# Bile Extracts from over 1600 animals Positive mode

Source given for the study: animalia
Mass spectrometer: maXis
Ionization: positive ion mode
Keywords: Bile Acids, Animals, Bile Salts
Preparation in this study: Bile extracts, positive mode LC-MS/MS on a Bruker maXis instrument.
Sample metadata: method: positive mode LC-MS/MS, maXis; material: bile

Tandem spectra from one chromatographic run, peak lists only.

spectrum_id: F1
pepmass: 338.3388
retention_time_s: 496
moz: [95.081,97.059,97.097,100.068,107.080,109.097,111.076,114.087,121.099,125.091,135.112,139.108,149.131,163.147,184.069,296.329,303.297,338.336]
h: [4570,3489,6992,4507,5664,5571,4155,7280,8071,3323,10000,4678,5869,3882,3940,3633,4470,6538]

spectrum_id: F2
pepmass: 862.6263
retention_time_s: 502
moz: [184.071,252.264,256.262,264.267,265.267,266.267,282.273,490.497,502.496,520.507,521.513,522.507,681.506,682.515,803.489,805.501,806.499,844.610]
h: [4299,839,410,10000,1359,344,1055,447,646,2954,999,333,1299,404,477,1064,342,513]

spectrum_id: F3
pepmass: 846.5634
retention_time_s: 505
moz: [146.978,184.070,185.072,661.468,662.482,663.493,664.495,665.504,785.466,787.487,788.485,846.557]
h: [479,10000,919,955,385,2268,795,315,621,1549,679,762]

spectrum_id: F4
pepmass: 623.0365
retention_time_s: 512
moz: [289.940,331.957,351.953,373.963,393.972,395.975,413.944,413.976,415.969,416.965,455.974,475.994,477.983,478.992,540.005,541.007,558.024,623.033]
h: [1071,2884,2341,1420,2303,1000,987,1889,1671,1084,2058,2187,3994,1200,8052,1420,3373,10000]

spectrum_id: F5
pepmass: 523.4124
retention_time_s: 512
moz: [104.103,158.110,181.026,184.070,184.885,185.086,191.178,384.293,483.324,505.402,506.373,523.416]
h: [1707,375,468,10000,761,370,375,674,707,495,473,3347]

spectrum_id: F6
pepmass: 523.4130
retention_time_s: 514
moz: [95.081,104.096,124.971,124.996,184.074,184.886,185.084,258.105,340.294,342.275,483.328,490.459,502.327,506.361]
h: [504,712,489,1382,10000,792,726,669,497,497,511,504,532,482]

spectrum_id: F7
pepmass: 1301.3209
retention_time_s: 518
moz: [226.952,297.079,300.060,355.072,356.071,357.063,371.099,372.106,373.077,465.225,722.550,784.517,846.569,847.517,939.552,1299.177,1299.322,1301.326]
h: [1063,666,645,1173,1506,618,1121,962,682,660,634,613,650,650,640,1411,7231,10000]

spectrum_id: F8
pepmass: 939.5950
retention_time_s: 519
moz: [134.982,146.969,177.123,184.071,200.952,226.945,270.944,617.459,618.421,689.467,689.505,722.575,800.485,801.539,813.524,872.577,937.572,939.591]
h: [220,264,165,378,229,316,180,224,200,238,272,172,208,215,201,208,665,10000]

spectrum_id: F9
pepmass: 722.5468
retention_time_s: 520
moz: [146.972,174.953,184.070,185.073,200.950,226.946,244.967,339.050,340.198,518.484,540.415,540.479,542.446,542.490,664.469,665.463,719.551,722.552]
h: [272,204,4348,221,183,213,315,160,145,139,141,629,314,256,286,164,143,10000]

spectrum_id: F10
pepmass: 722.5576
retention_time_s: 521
moz: [146.974,184.072,185.072,200.955,226.949,244.971,310.939,312.834,540.474,541.433,541.476,542.474,542.502,560.450,664.358,664.479,666.485,722.559]
h: [446,7109,446,659,417,443,257,260,782,382,283,289,482,263,233,566,277,10000]

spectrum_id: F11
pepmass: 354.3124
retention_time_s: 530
moz: [104.098,124.998,126.005,144.073,145.088,156.079,158.965,172.068,184.016,184.073,185.076,198.136,219.066,256.266,264.262,265.268,294.203,354.310]
h: [235,359,274,394,261,659,496,245,238,2839,318,238,226,235,1034,620,235,10000]

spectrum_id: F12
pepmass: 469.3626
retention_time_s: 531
moz: [104.096,184.045,187.136,200.949,299.097,469.363]
h: [529,646,553,1426,592,10000]

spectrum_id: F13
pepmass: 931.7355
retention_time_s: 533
moz: [469.321,469.358,485.357,486.365,487.350,542.450,542.490,666.418,666.482,667.432,725.496,725.555,726.562]
h: [317,459,10000,2827,612,434,966,362,1580,301,383,1731,811]

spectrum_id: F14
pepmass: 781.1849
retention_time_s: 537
moz: [184.071,185.072,223.062,285.007,299.062,300.057,301.058,355.073,356.065,357.068,359.030,360.026,361.024,411.321,412.329,542.486,666.477,781.185]
h: [1181,128,197,185,280,131,151,413,244,333,213,134,174,356,157,125,171,10000]

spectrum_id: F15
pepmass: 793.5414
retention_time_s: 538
moz: [146.979,184.071,206.059,411.313,520.499,542.387,542.488,543.497,544.412,544.489,613.472,666.393,666.483,667.486,668.512,725.560,726.478,726.549]
h: [2871,6890,797,1339,1045,1448,7964,4697,983,1223,967,1509,10000,5210,1571,9077,1122,4490]

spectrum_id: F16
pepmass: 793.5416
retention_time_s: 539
moz: [146.978,184.069,185.076,200.948,226.956,521.269,521.313,542.485,543.499,613.443,613.486,666.483,667.481,668.476,725.458,725.557,726.481,726.571]
h: [3413,7310,1431,865,1028,1104,824,10000,2793,750,1049,9668,4353,750,1008,7393,1226,1996]

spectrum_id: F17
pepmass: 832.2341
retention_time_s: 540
moz: [146.974,167.051,184.072,225.037,226.947,239.091,285.010,299.060,300.066,301.058,355.067,356.061,357.065,359.026,360.036,415.034,418.993,429.082]
h: [1376,4436,5571,1809,2725,4038,1740,10000,2703,1658,9312,1609,2649,3088,1588,2180,1561,2084]

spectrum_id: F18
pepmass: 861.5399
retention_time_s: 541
moz: [146.976,184.072,200.954,352.909,542.443,542.489,543.493,544.493,666.403,666.483,667.489,668.483,725.417,725.552,726.507,726.557,727.518,727.563]
h: [1761,1602,1199,1070,2205,10000,3740,1295,1006,9941,4834,1231,1151,9531,1931,4272,1304,1151]

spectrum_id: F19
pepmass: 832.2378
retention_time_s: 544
moz: [167.054,184.069,200.950,225.041,226.950,239.093,240.099,285.012,299.062,300.062,303.019,355.068,356.063,357.068,359.025,373.080,415.032,418.993]
h: [4856,7349,1552,3760,3901,7759,2035,2042,6890,2263,1525,10000,4722,1880,3250,2499,2942,1705]

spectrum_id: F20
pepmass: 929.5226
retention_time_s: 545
moz: [146.977,216.926,218.912,226.949,356.069,542.490,543.492,666.406,666.485,667.317,667.403,667.490,725.454,725.556,726.384,726.558,727.540,927.613]
h: [1530,1155,976,2974,757,3225,1069,859,6431,750,882,2396,1943,10000,773,3457,1444,968]

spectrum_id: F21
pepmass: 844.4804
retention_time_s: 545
moz: [146.980,184.070,185.066,226.946,336.931,542.162,542.249,543.260,544.237,661.490,663.493,664.497,665.511,787.486,789.502,841.168,842.177,844.475]
h: [962,2074,456,742,619,895,10000,2014,822,503,719,439,1039,826,676,493,623,5605]

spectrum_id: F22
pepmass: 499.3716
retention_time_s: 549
moz: [158.962,184.075,184.882,190.101,191.093,226.948,252.858,252.877,271.163,273.177,274.179,470.409,471.416,499.379]
h: [2886,539,311,373,366,1262,350,376,788,10000,1746,422,327,713]

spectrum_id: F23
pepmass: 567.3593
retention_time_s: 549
moz: [97.095,158.961,176.064,184.879,226.950,264.270,265.277,271.142,271.168,273.122,273.178,274.187,283.266,284.294,312.291,312.328,499.329,499.370]
h: [499,3389,499,637,6870,1090,584,571,1760,716,10000,1582,801,1359,460,1228,709,1024]

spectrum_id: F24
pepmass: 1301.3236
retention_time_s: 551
moz: [226.948,299.037,299.065,355.066,357.072,359.056,371.097,373.106,374.069,430.075,431.086,445.127,446.134,447.098,725.559,962.595,1299.328,1301.318]
h: [1386,1041,1805,1745,913,865,2109,1583,960,838,1081,1048,1007,994,1704,818,6963,10000]

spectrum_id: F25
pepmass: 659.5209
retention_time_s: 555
moz: [158.964,184.075,184.886,195.102,230.083,233.165,246.125,252.252,321.240,339.275,377.193,377.265,401.272,425.314,495.274,542.467,657.504,659.524]
h: [306,460,281,310,274,299,255,252,533,295,376,1323,627,248,259,277,1440,10000]

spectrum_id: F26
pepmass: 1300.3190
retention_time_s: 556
moz: [167.045,225.047,239.090,299.059,355.013,355.076,356.047,357.072,359.027,371.094,372.100,373.084,374.092,429.092,430.087,446.137,447.121,1300.321]
h: [753,552,1069,1748,609,2312,1047,1168,581,1541,1674,1392,748,1185,581,862,673,10000]

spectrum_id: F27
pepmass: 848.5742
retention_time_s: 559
moz: [146.981,184.073,223.062,285.003,299.061,300.055,303.018,355.063,356.070,357.064,359.023,360.027,371.068,371.101,373.088,429.082,665.507,789.493]
h: [1794,7930,2524,1898,5127,1240,1367,10000,2203,1348,4846,1276,1969,2036,2242,2036,1957,1553]

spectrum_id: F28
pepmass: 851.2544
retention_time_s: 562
moz: [167.050,184.070,223.060,226.951,299.058,355.067,356.064,357.068,359.025,360.014,371.107,373.045,373.085,429.085,502.261,665.493,666.517,848.586]
h: [1478,5547,2642,2590,5469,10000,3000,2505,5820,1730,3496,1458,1852,2434,1630,2944,2046,1550]

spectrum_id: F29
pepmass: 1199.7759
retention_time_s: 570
moz: [167.057,225.039,226.953,239.089,295.105,299.057,313.098,355.066,415.040,429.087,563.240,725.549,725.596,794.590,794.633,1197.741,1198.199,1199.780]
h: [417,797,423,787,316,386,319,579,450,450,435,371,441,389,331,392,515,10000]

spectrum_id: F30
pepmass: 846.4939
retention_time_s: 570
moz: [146.973,184.069,200.949,284.914,355.069,542.134,542.257,543.249,544.198,544.262,545.254,640.492,665.508,666.511,717.450,776.518,789.490,846.488]
h: [837,1869,656,662,722,576,10000,2379,607,1771,607,564,801,1129,746,771,874,6094]
